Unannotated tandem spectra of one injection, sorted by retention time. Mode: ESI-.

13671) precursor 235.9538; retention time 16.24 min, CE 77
1. 87.955(61)
2. 59.014(100)

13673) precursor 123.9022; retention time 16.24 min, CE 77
1. 123.902(100)
2. 94.030(18)
3. 74.979(12)
4. 74.974(11)
5. 43.046(9)

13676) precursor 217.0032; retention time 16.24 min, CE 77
1. 217.002(7)
2. 174.993(27)
3. 59.014(100)
4. 56.022(5)

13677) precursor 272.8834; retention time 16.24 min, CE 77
1. 272.885(8)
2. 116.929(100)
3. 99.926(39)
4. 51.069(5)

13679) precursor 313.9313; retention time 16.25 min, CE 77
1. 241.723(9)
2. 185.116(10)
3. 146.016(10)
4. 133.165(10)
5. 61.989(100)

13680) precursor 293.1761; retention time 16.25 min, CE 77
1. 274.883(33)
2. 236.106(50)
3. 221.155(100)
4. 220.148(43)
5. 192.116(11)
6. 75.924(10)
7. 62.987(10)

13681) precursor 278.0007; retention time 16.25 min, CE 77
1. 267.026(89)
2. 162.364(99)
3. 113.524(100)

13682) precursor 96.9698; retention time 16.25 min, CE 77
1. 96.970(30)
2. 78.966(20)
3. 78.959(100)

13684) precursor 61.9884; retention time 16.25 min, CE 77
1. 61.988(100)
2. 45.994(7)

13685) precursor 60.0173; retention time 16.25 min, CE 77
1. 60.017(100)

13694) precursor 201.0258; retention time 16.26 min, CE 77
1. 201.027(6)
2. 157.036(9)
3. 141.834(6)
4. 98.953(4)
5. 59.014(100)

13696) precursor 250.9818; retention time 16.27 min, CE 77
1. 174.099(100)
2. 151.944(90)
3. 135.859(82)
4. 89.004(82)

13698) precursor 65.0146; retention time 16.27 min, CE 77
1. 65.015(100)
2. 53.126(5)

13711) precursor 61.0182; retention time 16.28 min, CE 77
1. 61.018(100)
2. 60.993(1)

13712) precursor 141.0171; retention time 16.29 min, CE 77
1. 59.014(100)

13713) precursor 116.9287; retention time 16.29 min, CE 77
1. 116.929(100)
2. 99.926(33)
3. 73.030(6)
4. 59.963(2)
5. 59.058(2)

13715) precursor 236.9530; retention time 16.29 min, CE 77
1. 116.929(100)
2. 99.926(39)
3. 94.387(5)
4. 63.291(6)
5. 58.786(5)
6. 51.807(5)

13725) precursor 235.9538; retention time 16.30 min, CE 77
1. 173.795(54)
2. 144.151(52)
3. 143.929(47)
4. 59.014(100)

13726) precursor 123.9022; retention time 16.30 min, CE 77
1. 123.902(100)
2. 118.977(9)
3. 108.904(8)
4. 64.887(8)

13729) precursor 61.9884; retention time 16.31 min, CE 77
1. 61.988(100)
2. 45.994(6)

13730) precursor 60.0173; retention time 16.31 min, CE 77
1. 60.017(100)

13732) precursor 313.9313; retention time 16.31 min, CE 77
1. 254.057(9)
2. 191.689(8)
3. 150.883(9)
4. 88.608(9)
5. 71.145(9)
6. 64.223(10)
7. 61.988(100)
8. 57.371(9)

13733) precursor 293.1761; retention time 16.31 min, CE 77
1. 274.881(29)
2. 236.106(56)
3. 221.155(100)
4. 220.148(49)
5. 103.995(9)

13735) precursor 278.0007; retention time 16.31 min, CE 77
1. 162.906(90)
2. 129.609(100)
3. 54.520(83)

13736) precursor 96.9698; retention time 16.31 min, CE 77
1. 96.969(26)
2. 93.949(10)
3. 79.958(16)
4. 78.966(22)
5. 78.959(100)
6. 60.022(11)

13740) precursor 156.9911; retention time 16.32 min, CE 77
1. 86.079(8)
2. 82.962(8)
3. 59.014(100)

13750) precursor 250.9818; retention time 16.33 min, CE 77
1. 178.984(100)
2. 126.262(91)
3. 110.282(82)
4. 100.399(89)
5. 53.700(94)

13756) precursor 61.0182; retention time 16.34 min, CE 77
1. 61.018(100)
2. 60.993(1)

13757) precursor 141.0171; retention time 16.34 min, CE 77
1. 59.014(100)

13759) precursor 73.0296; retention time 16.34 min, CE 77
1. 73.030(100)
2. 62.698(6)

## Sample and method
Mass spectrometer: Thermo Orbitrap Exploris 240
Run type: blank
Sample: material: Bacterial cells
Data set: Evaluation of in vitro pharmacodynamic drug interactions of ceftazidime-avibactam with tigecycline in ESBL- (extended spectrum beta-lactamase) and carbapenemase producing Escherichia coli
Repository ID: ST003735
